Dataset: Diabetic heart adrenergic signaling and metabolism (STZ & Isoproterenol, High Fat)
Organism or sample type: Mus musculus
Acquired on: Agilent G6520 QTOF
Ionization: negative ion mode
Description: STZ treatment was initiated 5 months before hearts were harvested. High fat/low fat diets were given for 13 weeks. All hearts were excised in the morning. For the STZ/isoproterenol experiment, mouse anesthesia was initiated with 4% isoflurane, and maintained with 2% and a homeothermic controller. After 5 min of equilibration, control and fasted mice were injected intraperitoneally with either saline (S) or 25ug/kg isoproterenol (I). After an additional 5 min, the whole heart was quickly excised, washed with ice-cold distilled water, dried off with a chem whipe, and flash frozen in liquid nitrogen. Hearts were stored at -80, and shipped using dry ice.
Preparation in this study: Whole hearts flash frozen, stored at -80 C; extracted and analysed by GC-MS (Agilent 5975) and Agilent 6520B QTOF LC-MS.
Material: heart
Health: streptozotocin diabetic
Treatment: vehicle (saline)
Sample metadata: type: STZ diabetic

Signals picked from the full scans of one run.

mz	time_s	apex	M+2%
160.837	626	1.0e3	-
257.915	626	9.2e2	-
210.925	626	8.7e2	-
247.108	626	8.6e2	-
150.881	627	3.8e3	-
443.120	627	2.3e3	-
328.748	627	1.8e3	-
442.666	627	1.7e3	-
444.662	627	1.7e3	-
132.915	627	1.1e3	-
446.659	627	1.1e3	-
259.913	627	1.0e3	-
231.125	627	9.4e2	-
258.914	628	4.0e3	-
247.034	628	2.7e3	-
215.026	628	2.6e3	-
742.521	628	2.4e3	-
702.460	628	2.2e3	-
272.788	628	2.2e3	-
326.750	628	2.1e3	-
208.928	628	2.0e3	-
232.919	628	1.7e3	-
502.620	628	1.5e3	-
249.030	628	1.3e3	-
500.623	628	1.3e3	-
325.027	628	1.1e3	-
324.754	628	1.1e3	-
974.406	628	8.6e2	-
804.536	628	8.5e2	-
174.077	628	8.3e2	-
232.112	629	4.0e3	-
892.469	629	3.5e3	-
928.498	629	2.1e3	37
312.899	629	1.8e3	-
127.040	629	1.7e3	-
818.548	629	1.6e3	-
336.086	629	1.3e3	-
198.951	629	1.2e3	-
217.023	629	1.2e3	-
330.913	629	1.1e3	-
